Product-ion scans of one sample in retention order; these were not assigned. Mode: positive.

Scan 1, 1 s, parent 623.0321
VS [50-100%]: 540.0054 623.0308
S [20-50%]: 393.9706 455.9897 475.9940 477.9902 558.0156
M [5-20%]: 413.9755 415.9741 541.0114

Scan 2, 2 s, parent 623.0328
VS [50-100%]: 540.0067 623.0323
S [20-50%]: 393.9686 475.9927 477.9886 558.0187
M [5-20%]: 331.9536 413.9771 415.9735 455.9882

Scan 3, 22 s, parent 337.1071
VS [50-100%]: 98.0627 144.0675
M [5-20%]: 98.0382 102.0512 144.1058 145.0728 146.0704 162.0615 209.9729 266.0606

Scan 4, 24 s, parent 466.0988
VS [50-100%]: 159.0285
S [20-50%]: 187.0199 323.0378
M [5-20%]: 137.0229 160.0342 215.0153 273.0522 322.0310 324.0446 466.0929

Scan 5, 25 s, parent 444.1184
VS [50-100%]: 97.0307
S [20-50%]: 134.0289 137.0487 144.0649 176.0388
M [5-20%]: 98.0348 98.0633 137.0271 152.0580
W [0-5%]: 164.0362

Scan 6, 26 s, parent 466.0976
VS [50-100%]: 159.0299
S [20-50%]: 187.0219 323.0412
M [5-20%]: 140.0733 162.0204 166.0447 200.0734 215.0195 322.0324 466.0932

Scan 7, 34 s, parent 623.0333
VS [50-100%]: 540.0056 623.0317
S [20-50%]: 393.9680 455.9894 475.9936 477.9878 558.0148
M [5-20%]: 331.9546 413.9763 415.9730

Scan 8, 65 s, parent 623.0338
VS [50-100%]: 540.0056 623.0318
S [20-50%]: 393.9692 475.9912 477.9891 558.0154
M [5-20%]: 413.9763 415.9707 455.9860 541.0141

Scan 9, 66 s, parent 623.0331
VS [50-100%]: 540.0055 623.0334
S [20-50%]: 393.9703 455.9856 475.9932 477.9893 558.0157
M [5-20%]: 413.9751 415.9698 541.0106

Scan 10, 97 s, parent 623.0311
VS [50-100%]: 540.0059 623.0329
S [20-50%]: 393.9682 455.9882 475.9923 477.9890 558.0158
M [5-20%]: 331.9543 413.9773 541.0128

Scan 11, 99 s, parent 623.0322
VS [50-100%]: 540.0052 623.0331
S [20-50%]: 393.9702 455.9878 475.9929 477.9892 558.0177
M [5-20%]: 331.9535 413.9767 415.9712

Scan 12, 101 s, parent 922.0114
VS [50-100%]: 922.0115
M [5-20%]: 301.1389 321.9300 419.9720 484.0548 752.9808

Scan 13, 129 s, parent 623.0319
VS [50-100%]: 540.0070 623.0318
S [20-50%]: 393.9708 455.9899 475.9940 477.9916 558.0169
M [5-20%]: 413.9775 415.9706 541.0115

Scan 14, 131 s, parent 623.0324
VS [50-100%]: 540.0071 623.0328
S [20-50%]: 393.9695 455.9885 475.9893 477.9892 558.0187
M [5-20%]: 331.9540 413.9759 415.9718

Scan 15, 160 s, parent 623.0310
VS [50-100%]: 540.0053 623.0322
S [20-50%]: 393.9702 475.9935 477.9884 558.0167
M [5-20%]: 331.9540 413.9758 415.9740 455.9871

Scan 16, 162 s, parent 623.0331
VS [50-100%]: 540.0071 623.0311
S [20-50%]: 393.9688 475.9946 477.9879 558.0147
M [5-20%]: 413.9753 415.9685 455.9834 541.0093

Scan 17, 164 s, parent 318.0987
VS [50-100%]: 147.0810 165.0930
S [20-50%]: 119.0859
M [5-20%]: 126.0212 135.0818 153.0859 165.0653 165.1269 166.0935 191.1094

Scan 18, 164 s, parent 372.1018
VS [50-100%]: 148.0031
S [20-50%]: 215.0662
M [5-20%]: 137.0648 177.1473 197.1206 214.0802 247.1019 340.0768 342.0670 354.0488

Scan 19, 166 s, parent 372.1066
VS [50-100%]: 148.0055
S [20-50%]: 215.0706
M [5-20%]: 121.1073 126.0477 138.0519 147.0714 187.0174 214.0807 247.0856 340.0770

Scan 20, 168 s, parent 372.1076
VS [50-100%]: 148.0048
S [20-50%]: 215.0699 340.0786
M [5-20%]: 147.0775 150.0027 214.0858 247.0876 285.0197 341.0891 372.1074

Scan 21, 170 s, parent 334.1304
VS [50-100%]: 135.1179 163.1130 191.1073
M [5-20%]: 107.0880 121.1040 135.0860 136.1202 145.1027 164.1132 192.1128

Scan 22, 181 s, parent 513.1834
VS [50-100%]: 356.1528
S [20-50%]: 272.0930 357.1535
M [5-20%]: 231.1300 274.1789 292.1882 300.0883 328.1610 358.1521 481.1740

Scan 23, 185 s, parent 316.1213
VS [50-100%]: 149.0978 163.1128
M [5-20%]: 131.0874 135.0806 148.0908 150.0995 164.1129 165.1251 191.1064 316.1238

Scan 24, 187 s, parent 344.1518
VS [50-100%]: 173.1340 219.1393
S [20-50%]: 145.1027 191.1431
M [5-20%]: 119.0879 131.0877 158.1073 174.1360 220.1390 327.0715

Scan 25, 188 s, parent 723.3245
VS [50-100%]: 219.1363
S [20-50%]: 344.1524
M [5-20%]: 191.1451 220.1405
W [0-5%]: 173.1345 219.0560 345.1557 346.1471 400.1168 406.1155

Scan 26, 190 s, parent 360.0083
VS [50-100%]: 219.1375
S [20-50%]: 173.1330 191.1418
M [5-20%]: 148.0047 159.0595 189.1319 206.0880 220.1480 235.1353 344.1549

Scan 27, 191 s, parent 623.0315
VS [50-100%]: 540.0049 623.0314
S [20-50%]: 393.9703 455.9863 477.9888 558.0193
M [5-20%]: 331.9538 413.9745 415.9719 475.9944

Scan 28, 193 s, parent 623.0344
VS [50-100%]: 540.0071 623.0326
S [20-50%]: 393.9685 475.9919 477.9895 558.0172
M [5-20%]: 331.9535 413.9759 455.9897 541.0131

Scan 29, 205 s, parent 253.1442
VS [50-100%]: 135.0817
S [20-50%]: 193.1207
M [5-20%]: 97.0541 117.0714 121.0629 133.1020 136.0788 151.0753 175.1147 195.1028

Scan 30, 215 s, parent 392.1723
VS [50-100%]: 137.0591 197.0831
S [20-50%]: 277.0428
M [5-20%]: 107.0874 126.0276 149.0266 151.0769 196.0749 203.1406 249.1480

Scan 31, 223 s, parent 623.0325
VS [50-100%]: 540.0054 623.0302
S [20-50%]: 475.9918 477.9893 558.0164
M [5-20%]: 331.9516 393.9667 413.9767 455.9861 541.0068

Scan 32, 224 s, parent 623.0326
VS [50-100%]: 540.0068 623.0316
S [20-50%]: 393.9688 475.9924 477.9897 558.0182
M [5-20%]: 331.9529 413.9767 415.9696 455.9887

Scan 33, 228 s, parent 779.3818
VS [50-100%]: 247.1693
S [20-50%]: 372.1832
M [5-20%]: 248.1734 373.1861
W [0-5%]: 201.1638 205.1270 219.1783 249.1794 374.1762 434.1544

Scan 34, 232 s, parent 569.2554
VS [50-100%]: 412.2137
S [20-50%]: 348.2578
M [5-20%]: 198.0888 349.2610 384.2289 412.1348 413.1526 413.2094 537.2364 552.2188

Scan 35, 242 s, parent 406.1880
VS [50-100%]: 137.0604
S [20-50%]: 249.1482
M [5-20%]: 126.0244 138.0624 175.1499 177.1322 203.1424 213.1279 231.1398 267.1573

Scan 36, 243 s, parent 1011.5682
VS [50-100%]: 462.2656
S [20-50%]: 460.2491 463.2682 480.2746 498.2865
M [5-20%]: 335.2335 337.2525 461.2510 464.2699 481.2786

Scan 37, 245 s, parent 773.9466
VS [50-100%]: 462.2655
S [20-50%]: 463.2696 480.2755 498.2865
M [5-20%]: 337.2512 464.2670 481.2787 499.2899 516.2971
W [0-5%]: 482.2772

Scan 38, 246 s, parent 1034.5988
VS [50-100%]: 462.2659
S [20-50%]: 463.2693 480.2762 498.2868
M [5-20%]: 337.2510 464.2669 481.2800 499.2902 516.2969 1031.5946

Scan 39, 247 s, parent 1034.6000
VS [50-100%]: 462.2662
S [20-50%]: 463.2697 480.2763 498.2872
M [5-20%]: 337.2515 464.2676 481.2800 499.2899 516.2976 1031.5940

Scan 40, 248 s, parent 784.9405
VS [50-100%]: 462.2653 538.2814
S [20-50%]: 463.2679 480.2761 498.2905 520.2720 539.2839
M [5-20%]: 337.2499 481.2780 540.2770

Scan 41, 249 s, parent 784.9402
VS [50-100%]: 462.2661 538.2796
S [20-50%]: 337.2501 463.2696 480.2764 498.2877 520.2689 539.2880
M [5-20%]: 502.2624 540.2806

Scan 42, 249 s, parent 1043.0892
VS [50-100%]: 462.2661 498.2885 538.2811
S [20-50%]: 480.2764 516.3022 539.2866 1031.5967 1032.6005
M [5-20%]: 481.2809 499.2924

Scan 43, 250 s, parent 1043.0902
VS [50-100%]: 462.2657 480.2772 498.2870 538.2822
S [20-50%]: 516.2993 539.2816 1031.5936 1032.6035
M [5-20%]: 463.2679 499.2900

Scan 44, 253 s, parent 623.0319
VS [50-100%]: 540.0056 623.0319
S [20-50%]: 393.9704 475.9938 477.9895 558.0171
M [5-20%]: 331.9534 413.9768 415.9736 455.9860

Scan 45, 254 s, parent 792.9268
VS [50-100%]: 462.2664
S [20-50%]: 463.2710 480.2752 538.2847
M [5-20%]: 337.2529 464.2641 481.2741 498.2873 500.2155 516.3005

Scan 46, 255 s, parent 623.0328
VS [50-100%]: 540.0062 623.0319
S [20-50%]: 393.9703 475.9927 477.9888 558.0188
M [5-20%]: 413.9774 415.9734 455.9876 541.0096

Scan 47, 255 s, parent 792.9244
VS [50-100%]: 462.2646
S [20-50%]: 337.2480 463.2700 480.2777 498.2849 538.2829
M [5-20%]: 464.2608 481.2821 500.2083 560.2676

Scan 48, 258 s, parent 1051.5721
VS [50-100%]: 462.2670 480.2784 498.2854 538.2814
S [20-50%]: 463.2673 516.2977 539.2814 1031.5958
M [5-20%]: 499.2869 1032.6011

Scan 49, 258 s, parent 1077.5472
VS [50-100%]: 462.2657
S [20-50%]: 463.2689 480.2789 498.2883
M [5-20%]: 337.2514 464.2690 481.2809 499.2891 516.3014 538.2877

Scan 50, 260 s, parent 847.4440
VS [50-100%]: 462.2651
S [20-50%]: 337.2506 463.2689
M [5-20%]: 126.0235 165.1290 319.2429 332.1508 338.2557 464.2621 480.2760

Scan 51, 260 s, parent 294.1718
VS [50-100%]: 126.0237
S [20-50%]: 95.0869
M [5-20%]: 108.0133 109.1014 128.0214
W [0-5%]: 95.0617 96.0945 127.0276 151.1462 212.2012

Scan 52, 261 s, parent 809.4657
VS [50-100%]: 462.2651
S [20-50%]: 337.2507 463.2697
M [5-20%]: 227.1425 319.2399 338.2571 464.2662 480.2763 481.2809
W [0-5%]: 208.0647

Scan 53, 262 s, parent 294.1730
VS [50-100%]: 126.0236
S [20-50%]: 95.0873
M [5-20%]: 108.0116 109.1031 151.1527
W [0-5%]: 96.0898 110.0111 128.0226

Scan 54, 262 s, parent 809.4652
VS [50-100%]: 462.2665
S [20-50%]: 337.2512 463.2704
M [5-20%]: 208.0614 319.2407 338.2542 464.2625 480.2773 481.2804 498.2849

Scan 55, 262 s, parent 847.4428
VS [50-100%]: 462.2654
S [20-50%]: 337.2532 463.2667
M [5-20%]: 165.1260 332.1507 338.2559 464.2692 480.2742 498.2926 500.2073

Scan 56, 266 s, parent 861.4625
VS [50-100%]: 346.1665
S [20-50%]: 221.1533 347.1695
M [5-20%]: 222.1579 348.1688 462.2661
W [0-5%]: 337.2526 463.2690 480.2801

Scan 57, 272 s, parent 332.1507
VS [50-100%]: 165.1285
S [20-50%]: 205.1237
M [5-20%]: 166.1331
W [0-5%]: 95.0533 95.0890 109.0659 179.1465 206.1241

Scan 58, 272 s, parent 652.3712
VS [50-100%]: 476.3360 652.3665
S [20-50%]: 477.3422
M [5-20%]: 105.0756 107.0874 131.0901 144.1028 145.1026 157.0524 478.3425

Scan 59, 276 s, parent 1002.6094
VS [50-100%]: 464.2816
S [20-50%]: 465.2851
M [5-20%]: 466.2829 482.2919
W [0-5%]: 339.2677 483.2957 500.3022

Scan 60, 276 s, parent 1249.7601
VS [50-100%]: 464.2802 482.2936 999.6025
S [20-50%]: 465.2831 483.2965 500.3049 1000.6109 1001.6070
M [5-20%]: 466.2816 501.3083

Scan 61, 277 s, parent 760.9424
VS [50-100%]: 464.2824 522.2861
S [20-50%]: 465.2859 486.2656 504.2747
M [5-20%]: 466.2848 482.2930 487.2679 505.2791 523.2883

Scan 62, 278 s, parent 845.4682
VS [50-100%]: 179.1439 346.1659
S [20-50%]: 464.2804
M [5-20%]: 180.1461 347.1701 348.1693 465.2832
W [0-5%]: 221.1541 339.2699 466.2863

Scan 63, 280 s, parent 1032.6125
VS [50-100%]: 464.2814 482.2926
S [20-50%]: 465.2849 500.3017
M [5-20%]: 399.3248 417.3355 466.2839 483.2950 497.2927 952.6580

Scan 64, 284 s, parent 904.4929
VS [50-100%]: 372.1818
S [20-50%]: 373.1844
M [5-20%]: 181.1588 205.1584 247.1698 374.1825 399.3264 417.3352
W [0-5%]: 192.0355 400.3244

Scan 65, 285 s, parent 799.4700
VS [50-100%]: 399.3233 417.3348
S [20-50%]: 400.3274 418.3378 479.2824 497.2900
M [5-20%]: 480.2787 498.2947 515.3041 533.3122

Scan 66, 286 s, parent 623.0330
VS [50-100%]: 540.0059 623.0320
S [20-50%]: 393.9702 455.9865 475.9943 477.9896 558.0167
M [5-20%]: 331.9556 413.9765 415.9744

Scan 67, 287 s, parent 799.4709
VS [50-100%]: 399.3250 417.3351
S [20-50%]: 400.3289 418.3377 479.2803 497.2926
M [5-20%]: 480.2833 498.2964 515.3027 533.3154

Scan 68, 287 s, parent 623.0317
VS [50-100%]: 540.0057 623.0314
S [20-50%]: 393.9705 475.9935 477.9893 558.0167
M [5-20%]: 331.9497 413.9781 415.9727 455.9877

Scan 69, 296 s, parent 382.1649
VS [50-100%]: 148.0043 191.1430 235.1714
M [5-20%]: 137.0968 191.1015 192.1456 207.1741 236.1713 257.1573
W [0-5%]: 126.0236

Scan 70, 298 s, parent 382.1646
VS [50-100%]: 191.1434 235.1690
S [20-50%]: 148.0030
M [5-20%]: 137.0987 192.1473 207.1731 236.1737
W [0-5%]: 95.0869 257.1469 382.1589

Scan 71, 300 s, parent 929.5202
VS [50-100%]: 516.3126
S [20-50%]: 517.3253 518.3206 534.3183
M [5-20%]: 235.1686 253.1942 255.2130 262.1108 335.2665 583.2602

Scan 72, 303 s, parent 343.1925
VS [50-100%]: 219.1389
M [5-20%]: 95.0892 105.0754 107.0464 107.0917 133.0978 177.1291 220.1412 228.0962 327.0758

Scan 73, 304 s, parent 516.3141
VS [50-100%]: 145.1023 227.1480 337.2521 462.2617
S [20-50%]: 119.0892 126.0232 147.1203 199.1512 208.0611 227.1783

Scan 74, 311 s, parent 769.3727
VS [50-100%]: 249.1839 396.1789
S [20-50%]: 148.0061 397.1836
M [5-20%]: 205.1592 250.1879 271.1654 272.1703 398.1770 418.1617

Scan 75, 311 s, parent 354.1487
VS [50-100%]: 126.0231
S [20-50%]: 109.1044
M [5-20%]: 95.0869 105.0724 108.0121 108.0853 133.1048 165.1523 175.1503 318.1864

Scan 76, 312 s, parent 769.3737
VS [50-100%]: 249.1847 396.1781
S [20-50%]: 148.0048 397.1832
M [5-20%]: 205.1632 250.1862 271.1604 398.1759 412.1483 418.1620

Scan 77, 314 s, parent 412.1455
VS [50-100%]: 412.1471
M [5-20%]: 197.1340 320.1443
W [0-5%]: 123.1143 149.1353 191.1820 232.1178 304.0373 332.0784 338.1608

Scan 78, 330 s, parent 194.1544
VS [50-100%]: 137.0835 194.1556
S [20-50%]: 136.0773
M [5-20%]: 96.0823 107.0352 108.0828 110.0980 122.0578 135.0423 138.0906

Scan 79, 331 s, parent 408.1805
VS [50-100%]: 148.0059
S [20-50%]: 272.9879 408.1812
M [5-20%]: 126.0240 130.0508 147.9798 157.1024 237.1641 272.9505 393.2843

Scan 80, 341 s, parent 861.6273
VS [50-100%]: 395.2932
S [20-50%]: 396.2987
M [5-20%]: 157.1042 277.2158 397.3000 413.3050
W [0-5%]: 105.0711 131.0835 211.1480 471.2973

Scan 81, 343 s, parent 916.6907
VS [50-100%]: 397.3085 415.3185 468.3667
S [20-50%]: 395.2932 398.3120 416.3228
M [5-20%]: 396.2950 413.3036 469.3700 471.3058

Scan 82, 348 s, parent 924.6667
VS [50-100%]: 473.3226
S [20-50%]: 474.3252
M [5-20%]: 471.3065 472.3144 475.3278
W [0-5%]: 398.3103 491.3267

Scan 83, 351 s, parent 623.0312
VS [50-100%]: 540.0061 623.0300
S [20-50%]: 475.9915 477.9888 558.0184
M [5-20%]: 331.9493 393.9702 413.9753 455.9863 541.0082

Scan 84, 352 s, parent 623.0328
VS [50-100%]: 540.0027 623.0317
S [20-50%]: 393.9696 455.9872 475.9930 477.9892 558.0174
M [5-20%]: 331.9518 413.9795 415.9722

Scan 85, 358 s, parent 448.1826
VS [50-100%]: 448.1823
M [5-20%]: 253.9961 418.1635 430.1399 430.1809
W [0-5%]: 165.0835 180.0918 311.1673 358.0959 431.1672

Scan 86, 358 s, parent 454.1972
VS [50-100%]: 454.1992
M [5-20%]: 126.0238 184.0275 452.1836
W [0-5%]: 121.1010 125.9366 136.0801 138.0176 142.9356 171.1247

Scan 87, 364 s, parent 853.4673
VS [50-100%]: 148.0047 438.2274
S [20-50%]: 439.2310
M [5-20%]: 440.2262
W [0-5%]: 149.0076 150.0015 312.2217 416.2379 417.2470 438.0898

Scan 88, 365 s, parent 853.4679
VS [50-100%]: 148.0049 438.2261
S [20-50%]: 439.2320
M [5-20%]: 440.2305
W [0-5%]: 149.0038 149.9995 312.2341 416.2439 460.2141

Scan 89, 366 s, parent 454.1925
VS [50-100%]: 454.1906
M [5-20%]: 335.1912 353.1976
W [0-5%]: 129.0962 179.1496 206.1547 354.2053 390.2186 408.1581 436.1804

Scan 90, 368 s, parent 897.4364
VS [50-100%]: 460.2087
S [20-50%]: 461.2146
M [5-20%]: 462.2101 897.4396
W [0-5%]: 148.0078 184.0720 454.1805 462.1681

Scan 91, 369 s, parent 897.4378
VS [50-100%]: 460.2068
S [20-50%]: 461.2097
M [5-20%]: 454.1811 462.2088 897.4443
W [0-5%]: 438.2188 456.1987 460.0629 479.2816 895.4193

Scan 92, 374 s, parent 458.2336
VS [50-100%]: 148.0025
M [5-20%]: 149.0040 150.0035 165.1279 238.0239 415.1969 432.2126 456.1837
W [0-5%]: 256.9868 355.2837

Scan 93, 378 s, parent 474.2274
VS [50-100%]: 139.0268
S [20-50%]: 152.0259 201.0070 409.2615
M [5-20%]: 183.9888 202.0051 272.9721 408.2415 471.2397 472.2097

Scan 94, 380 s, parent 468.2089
VS [50-100%]: 468.2043
M [5-20%]: 123.1092 126.0272 128.0223 145.1065 320.0712 349.2023 367.2071 450.1983
W [0-5%]: 299.2331

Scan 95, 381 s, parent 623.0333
VS [50-100%]: 540.0066 623.0337
S [20-50%]: 393.9736 455.9837 475.9915 477.9907 558.0182
M [5-20%]: 413.9766 415.9705 541.0085

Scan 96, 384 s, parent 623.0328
VS [50-100%]: 540.0049 623.0342
S [20-50%]: 393.9718 477.9893 558.0186
M [5-20%]: 413.9759 415.9737 455.9880 475.9905 541.0076

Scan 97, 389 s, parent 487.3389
VS [50-100%]: 487.3398
M [5-20%]: 402.1643 421.1987
W [0-5%]: 148.0002 161.1279 165.0878 241.9535 420.2077 426.2020 485.3321

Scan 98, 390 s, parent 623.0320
VS [50-100%]: 540.0049 623.0303
S [20-50%]: 393.9693 477.9925 558.0129
M [5-20%]: 165.0907 413.9726 415.9672 455.9863 475.9924

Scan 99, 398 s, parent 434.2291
VS [50-100%]: 434.2288
M [5-20%]: 432.2130
W [0-5%]: 117.0667 126.0165 131.0932 230.1884 305.2486 306.2586 337.2553 432.1435

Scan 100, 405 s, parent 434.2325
VS [50-100%]: 434.2292
M [5-20%]: 121.1062 124.0702 126.0240 139.1466 143.0854 148.0067 171.1101 192.0299 432.2288

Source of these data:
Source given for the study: animalia
Instrument: maXis
Preparation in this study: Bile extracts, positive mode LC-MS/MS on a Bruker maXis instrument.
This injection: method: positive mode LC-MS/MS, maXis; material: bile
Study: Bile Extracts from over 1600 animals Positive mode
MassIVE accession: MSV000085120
